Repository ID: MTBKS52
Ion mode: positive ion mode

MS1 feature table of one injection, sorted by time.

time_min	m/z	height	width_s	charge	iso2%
3.05	217.074	3.0e1	4	-	-
3.11	817.202	2.5e1	3	-	-
3.12	332.212	5.4e1	2	-	-
3.12	135.102	3.2e1	3	-	-
3.13	157.085	8.6e1	3	-	-
3.13	265.155	8.5e1	3	-	-
3.15	111.016	2.2e1	4	-	-
3.15	319.150	1.9e1	4	-	-
3.18	158.965	8.0e1	6	-	-
3.20	223.112	4.8e1	4	-	-
3.21	263.144	5.0e1	3	-	-
3.21	192.067	3.0e1	3	-	-
3.22	442.028	3.4e1	3	-	-
3.23	406.135	9.3e1	2	-	-
3.23	249.078	8.1e1	2	-	-
3.23	207.064	6.5e1	4	-	-
3.23	411.089	5.8e1	3	-	-
3.23	113.059	3.5e1	3	-	-
3.24	788.179	4.7e1	4	-	-
3.24	427.065	3.6e1	4	-	-
3.25	237.124	9.0e1	2	-	-
3.25	599.159	5.7e1	4	-	-
3.25	166.088	3.0e1	2	-	-
3.26	302.126	2.6e1	3	-	-
3.26	744.194	2.6e1	4	-	-
3.27	128.954	3.9e1	4	-	-
3.27	596.124	3.4e1	3	-	-
3.28	728.211	3.4e1	5	-	-
3.28	596.633	2.0e1	4	-	-
3.32	186.959	3.5e1	35	-	-
3.32	171.065	5.6e1	3	-	-
3.32	441.101	5.4e1	3	-	-
3.32	277.123	5.3e1	3	-	-
3.32	195.069	3.0e1	3	-	-
3.32	169.051	2.1e1	4	-	-
3.33	383.097	5.4e1	4	-	-
3.33	130.966	4.2e1	5	-	-
3.35	757.204	9.1e1	3	-	-
3.35	283.173	2.9e1	2	-	-
3.36	568.295	3.0e1	3	-	-
3.37	916.233	7.9e1	3	-	-
3.38	524.739	9.0e1	3	2	-
3.38	158.963	8.3e1	18	-	-
3.39	114.090	4.7e1	3	-	-
3.39	190.051	3.5e1	3	-	-
3.41	743.194	6.0e1	5	-	-
3.41	683.142	2.8e1	3	-	-
3.42	341.136	5.3e1	5	-	-
3.42	568.112	5.2e1	3	-	-
3.43	147.047	5.2e1	5	-	-
3.43	141.959	3.7e1	8	-	-
3.43	728.173	2.6e1	4	-	-
3.46	307.180	6.1e1	3	-	-
3.47	113.964	5.4e1	19	-	-
3.47	128.952	4.7e1	13	-	-
3.47	581.161	3.7e1	7	-	-
3.48	544.302	2.0e1	4	-	-
3.48	316.223	9.0e1	3	-	-
3.49	279.143	4.3e1	3	-	-
3.51	377.169	2.9e1	6	-	-
3.51	417.246	2.2e1	3	-	-
3.52	612.170	7.0e1	3	1	-
3.56	117.091	9.5e1	3	-	-
3.56	163.097	7.8e1	2	-	-
3.56	727.181	6.9e1	4	-	-
3.56	594.805	5.0e1	2	-	-
3.57	379.074	4.0e1	4	-	-
3.57	342.172	3.8e1	5	-	-
3.58	147.047	3.5e1	2	-	-
3.59	377.178	5.4e1	5	-	-
3.60	582.663	7.9e1	3	-	-
3.60	293.117	5.0e1	3	-	-
3.61	607.600	8.8e1	3	2	-
3.61	693.079	7.8e1	4	-	-
3.61	1183.266	5.4e1	4	-	-
3.61	681.080	3.5e1	4	-	-
3.61	595.144	2.2e1	5	-	-
3.62	603.140	9.2e1	4	-	-
3.62	635.065	4.1e1	3	-	-
3.63	437.188	3.2e1	4	-	-
3.64	495.290	3.6e1	4	-	-
3.64	440.192	2.4e1	6	-	-
3.65	369.118	4.0e1	3	-	-
3.65	130.157	3.6e1	5	-	-
3.66	728.204	4.7e1	4	-	-
3.66	141.961	3.2e1	7	-	-
3.66	565.163	2.8e1	4	-	-
3.67	718.326	4.3e1	3	-	-
3.68	479.092	3.4e1	4	-	-
3.70	280.084	5.5e1	3	-	-
3.70	147.045	9.4e1	3	-	-
3.70	616.266	5.1e1	3	-	-
3.70	621.213	4.5e1	3	-	-
3.70	457.113	3.0e1	6	-	-
3.70	141.957	2.9e1	4	-	-
3.70	493.147	2.2e1	3	-	-
3.71	158.963	8.5e1	8	-	-
3.71	774.209	3.2e1	3	-	-
3.71	741.198	2.7e1	5	-	-
3.72	744.197	7.7e1	3	-	-
3.75	158.964	7.5e1	6	-	-
3.75	111.019	2.8e1	11	-	-
3.77	409.181	5.1e1	3	-	-
3.77	744.209	3.2e1	3	-	-
3.78	452.165	8.4e1	3	-	-
3.78	988.291	1.9e1	2	-	-
3.79	608.604	5.1e1	7	-	-
3.81	680.070	6.7e1	6	-	-
3.81	1794.352	6.3e1	4	1	-
3.81	681.075	5.9e1	6	-	-
3.81	1739.419	5.8e1	2	1	-
3.81	1797.367	4.4e1	6	-	-
3.81	1773.438	4.3e1	3	-	-
3.81	338.551	3.3e1	8	-	-
3.81	1183.275	6.1e1	6	-	-
3.81	604.132	3.2e1	4	-	-
3.81	407.174	3.2e1	6	-	-
3.81	159.108	1.9e1	4	-	-
3.82	607.604	5.8e1	4	-	-
3.82	724.065	2.9e1	2	-	-
3.85	608.613	6.5e1	3	2	-
3.85	610.110	2.1e1	3	-	-
3.85	987.329	1.9e1	5	-	-
3.86	635.075	7.3e1	6	-	-
3.86	473.253	6.9e1	3	-	-
3.86	619.099	4.3e1	6	-	-
3.86	1744.427	4.1e1	4	-	-
3.86	302.208	2.6e1	4	-	-
3.87	128.949	1.9e1	4	-	-
3.88	288.191	3.5e1	2	-	-
3.88	207.139	2.7e1	2	-	-
3.89	341.143	5.9e1	3	-	-
3.89	600.117	4.2e1	3	1	-
3.89	1167.291	3.0e1	2	-	-
3.89	1747.444	2.8e1	5	-	-
3.90	565.720	2.4e1	3	-	-
3.91	328.036	3.1e1	3	-	-
3.91	1739.455	1.9e1	4	-	-
3.92	1243.297	4.5e1	4	-	-
3.92	773.207	2.4e1	3	-	-
3.93	611.741	6.6e1	3	-	-
3.94	612.411	6.1e1	3	-	-
3.95	649.117	5.3e1	4	-	-
3.95	634.136	3.3e1	4	-	-
3.95	625.146	2.6e1	4	-	-
3.96	787.204	6.6e1	3	1	-
3.97	141.963	3.0e1	3	-	-
3.97	351.158	2.9e1	4	-	-
3.97	640.776	4.4e1	2	-	-
3.98	640.265	5.2e1	4	-	-
3.98	113.964	4.2e1	9	-	-
3.98	177.053	3.9e1	3	-	-
3.98	128.953	3.0e1	10	-	-
3.99	175.147	9.5e1	3	-	-
4.00	341.126	2.6e1	2	-	-
4.01	355.067	9.0e1	4	-	-
4.01	635.297	2.3e1	5	-	-
4.02	158.961	6.5e1	4	-	-
4.02	130.968	4.6e1	8	-	-
4.02	695.140	2.4e1	3	-	-
4.03	644.297	7.0e1	3	-	-
4.03	111.018	3.2e1	5	-	-
4.03	186.956	2.3e1	3	-	-
4.04	416.233	5.2e1	5	-	-
4.05	619.076	4.9e1	4	-	-
4.06	1746.361	6.8e1	3	-	-
4.06	1152.300	5.5e1	3	-	-
4.06	1185.202	4.9e1	3	-	-
4.07	1520.268	6.3e1	3	-	-
4.08	925.206	6.8e1	3	-	-
4.09	304.167	9.0e1	3	-	-
4.09	339.512	7.2e1	2	-	-
4.09	342.072	6.6e1	3	-	-
4.09	728.196	5.0e1	4	-	-
4.10	437.994	9.4e1	4	-	-
4.10	434.013	9.4e1	5	-	-
4.11	1179.161	3.2e1	2	-	-
4.12	595.160	7.4e1	4	-	-
4.12	676.028	2.2e1	3	-	-
4.13	640.275	2.6e1	4	-	-
4.13	596.151	2.1e1	5	-	-
4.14	169.049	3.9e1	4	-	-
4.15	618.060	9.1e1	3	-	-
4.16	1151.290	7.0e1	4	-	-
4.16	664.072	4.6e1	6	-	-
4.16	141.055	3.1e1	3	-	-
4.16	330.547	2.7e1	4	-	-
4.16	1186.255	2.5e1	3	-	-
4.17	1182.217	9.3e1	4	1	-
4.17	592.112	9.3e1	4	-	-
4.17	619.077	5.0e1	5	-	-
4.17	1747.391	4.6e1	4	-	-
4.17	1746.352	3.3e1	3	-	-
4.17	565.707	3.1e1	3	-	-
4.18	603.120	4.2e1	3	-	-
4.18	1153.303	2.2e1	4	-	-
4.18	898.228	2.2e1	2	-	-
4.19	199.062	5.6e1	4	-	-
4.20	159.099	5.2e1	3	-	-
4.21	141.958	2.9e1	10	-	-
4.22	598.182	9.3e1	4	-	-
4.22	579.162	3.0e1	3	-	-
4.22	1159.328	3.0e1	4	-	-
4.23	177.055	6.0e1	5	-	-
4.23	577.151	4.2e1	3	-	-
4.23	758.229	2.9e1	4	-	-
4.25	801.243	5.8e1	2	-	-
4.25	330.238	4.1e1	3	-	-
4.25	581.158	4.7e1	4	-	-
4.26	168.067	6.0e1	2	-	-
4.26	235.549	5.1e1	3	-	-
4.27	237.012	2.4e1	3	-	-
4.28	341.135	4.2e1	4	-	-
4.28	450.112	2.3e1	6	-	-
4.29	1211.298	8.1e1	3	-	-
4.29	1784.469	4.6e1	3	-	-
4.30	1837.398	7.1e1	2	-	-
4.30	533.164	5.8e1	5	-	-
4.30	1245.249	5.8e1	3	-	-
4.30	1190.340	2.6e1	4	-	-
4.30	1247.249	2.1e1	3	-	-
4.30	529.048	3.8e1	4	-	-
4.30	600.369	2.9e1	4	-	-
4.30	151.040	2.0e1	5	-	-
4.31	435.232	4.1e1	4	-	-
4.31	261.061	3.0e1	4	-	-
4.33	339.077	9.3e1	3	-	-
4.33	279.173	8.1e1	3	-	-
4.33	577.155	7.2e1	4	-	-
4.33	338.089	6.2e1	5	-	-
4.35	593.154	8.8e1	5	-	-
4.35	817.226	5.0e1	2	-	-
4.35	401.153	2.1e1	4	-	-
4.36	737.152	7.3e1	4	-	-
4.36	113.966	4.7e1	5	-	-
4.36	141.959	3.4e1	5	-	-
4.39	779.175	7.7e1	3	-	-
4.39	105.033	6.9e1	3	-	-
4.40	1514.378	7.6e1	3	-	-
4.41	1381.365	5.5e1	3	-	-
4.41	771.210	5.0e1	3	1	-
4.41	1465.280	6.5e1	3	-	-
4.41	320.078	3.3e1	4	-	-
4.41	1433.321	2.6e1	3	-	-
4.42	1464.304	4.8e1	4	-	-
4.42	1575.420	4.7e1	3	-	-
4.42	663.128	3.7e1	3	-	-
4.42	803.216	2.2e1	5	-	-
4.43	1303.259	7.6e1	3	1	-
4.43	625.763	7.4e1	2	-	-
4.43	801.185	6.0e1	5	-	-
4.43	1250.354	3.0e1	2	-	-
4.43	843.141	2.1e1	4	-	-
4.44	219.102	8.1e1	3	-	-
4.44	785.199	5.7e1	5	-	-
4.44	841.117	5.2e1	3	-	-
4.44	1305.287	3.5e1	3	-	-
4.46	340.056	2.6e1	4	-	-
4.47	804.101	5.4e1	4	3	-
4.47	528.282	2.6e1	3	-	-
4.47	209.079	2.7e1	4	-	-
4.47	918.384	2.5e1	4	-	-
4.49	737.078	7.9e1	3	3	-
4.49	339.071	4.8e1	8	-	-
4.49	141.961	3.2e1	9	-	-
4.50	113.964	5.2e1	6	-	-
4.50	581.153	4.3e1	8	-	-
4.51	359.233	2.9e1	3	-	-
4.51	211.096	1.9e1	5	-	-
4.52	771.219	7.3e1	3	1	-
4.52	612.155	4.2e1	7	-	-
4.52	235.186	2.0e1	6	-	-
4.53	654.141	9.0e1	3	-	-
4.53	777.082	3.7e1	3	-	-
4.53	186.956	3.3e1	11	-	-
4.54	332.219	9.0e1	3	-	-
4.55	566.170	3.7e1	6	-	-
4.55	186.960	2.8e1	5	-	-
4.58	577.153	8.2e1	7	-	-
4.58	423.128	6.4e1	3	-	-
4.59	788.207	8.5e1	4	-	-
4.59	209.082	1.9e1	5	-	-
4.60	143.118	2.6e1	3	-	-
4.62	592.165	2.0e1	4	-	-
4.63	717.163	2.3e1	4	-	-
4.63	356.228	7.8e1	5	-	-
4.63	730.044	6.2e1	2	-	-
4.63	107.071	2.8e1	3	-	-
4.64	233.081	7.9e1	4	-	-
4.64	369.118	4.0e1	3	-	-
4.64	767.165	3.5e1	2	-	-
4.64	488.307	3.3e1	2	-	-
4.64	153.017	2.2e1	2	-	-
4.65	434.014	4.5e1	3	-	-
4.65	535.163	2.1e1	4	-	-
4.66	521.193	6.3e1	2	-	-
4.66	565.156	3.9e1	3	-	-
4.66	193.083	3.1e1	3	-	-
4.69	540.238	8.5e1	4	-	-
4.69	303.048	7.1e1	3	-	-
4.69	578.167	5.3e1	6	-	-
4.70	318.179	3.8e1	3	-	-
4.70	561.167	3.5e1	4	-	-
4.70	419.166	2.0e1	4	-	-
4.73	557.167	7.8e1	3	1	-
4.74	287.058	4.3e1	2	-	-
4.74	657.196	3.6e1	3	-	-
4.75	625.177	7.8e1	6	-	-
4.75	856.488	3.3e1	3	2	-
4.75	736.395	2.0e1	4	-	-
4.77	552.210	2.9e1	4	-	-
4.78	344.256	6.7e1	2	-	-
4.78	623.219	3.2e1	4	-	-
4.79	130.967	5.3e1	19	-	-
4.79	186.959	3.2e1	7	-	-
4.79	803.245	3.1e1	3	-	-
4.79	111.020	4.2e1	10	-	-
4.80	593.220	5.0e1	5	-	-
4.80	128.953	5.0e1	26	-	-
4.81	596.171	6.9e1	8	-	-
4.81	578.158	6.1e1	3	-	-
4.83	758.357	6.9e1	3	-	-
4.83	517.173	1.9e1	3	-	-
4.84	758.690	3.5e1	3	-	-
4.85	1134.194	5.0e1	3	-	-
4.85	851.271	3.0e1	5	-	-
4.85	800.234	8.0e1	5	-	-
4.85	195.064	5.6e1	3	-	-
4.85	802.499	4.5e1	3	-	-
4.85	807.095	4.2e1	4	-	-
4.85	1626.369	2.5e1	4	-	-
4.86	679.085	2.9e1	3	-	-
4.86	1565.356	2.6e1	4	-	-
4.87	1294.352	8.1e1	2	-	-
4.87	1624.347	5.6e1	3	1	-
4.87	1511.418	4.2e1	3	-	-
4.87	211.131	4.0e1	5	-	-
4.87	809.156	3.8e1	5	-	-
4.88	1594.354	7.4e1	3	1	64
4.88	1265.353	4.6e1	3	-	-
4.88	797.663	4.5e1	5	-	-
4.88	812.672	3.1e1	3	-	-
4.88	1512.388	3.0e1	3	-	-
4.89	413.070	3.3e1	6	-	-
4.90	770.204	5.9e1	4	-	-
4.90	827.141	4.8e1	3	-	-
4.90	708.091	3.2e1	3	-	-
4.91	625.180	8.1e1	5	-	-
4.91	607.170	4.5e1	6	-	-
4.91	510.148	4.5e1	5	-	-
4.92	469.045	1.9e1	6	-	-
4.93	641.197	3.9e1	5	-	-
4.93	464.124	2.9e1	2	-	-
4.94	851.265	8.5e1	3	1	-
4.94	706.303	3.9e1	4	-	-
4.95	225.076	6.5e1	3	-	-
4.95	175.148	5.6e1	3	-	-
4.95	713.266	3.2e1	4	-	-
4.95	366.205	2.5e1	4	-	-
4.95	719.191	1.9e1	4	-	-
4.96	712.248	6.8e1	3	-	-
4.96	517.149	6.0e1	6	-	-
4.97	273.166	2.3e1	5	-	-
4.98	331.156	6.6e1	2	-	-
4.99	700.192	7.6e1	3	-	-
4.99	182.195	5.9e1	4	-	-
4.99	348.079	3.5e1	5	-	-
4.99	325.109	2.5e1	4	-	-
4.99	757.201	2.2e1	5	-	-
5.01	596.176	6.2e1	6	-	-
5.01	624.280	8.3e1	9	-	-
5.02	207.103	6.3e1	4	-	-
5.02	546.133	3.8e1	3	-	-
5.02	673.210	2.7e1	3	-	-
5.03	625.270	4.7e1	4	-	-
5.03	565.148	3.3e1	6	-	-
5.03	822.387	2.7e1	3	-	-
5.03	819.726	2.2e1	4	-	-
5.04	1330.285	3.1e1	3	-	-
5.04	702.187	3.1e1	4	-	-
5.04	822.071	2.3e1	4	-	-
5.04	739.134	1.9e1	3	-	-
5.05	371.207	9.2e1	3	-	-
5.05	493.135	7.0e1	4	-	-
5.05	540.229	5.4e1	4	-	-
5.05	237.112	3.8e1	3	-	-
5.06	701.166	7.6e1	4	-	-
5.06	656.186	6.5e1	6	-	-
5.06	561.163	4.5e1	2	-	-
5.07	589.191	7.0e1	3	-	-
5.07	311.127	4.2e1	2	-	-
5.08	689.201	3.2e1	4	-	-
5.08	112.015	2.1e1	18	-	-
5.09	186.954	3.5e1	4	-	-
5.09	111.018	3.1e1	15	-	-
5.10	580.160	3.3e1	3	-	-
5.12	456.249	5.4e1	4	-	-
5.12	177.054	4.7e1	4	-	-
5.12	145.048	4.6e1	3	-	-
5.12	685.962	4.1e1	4	-	-
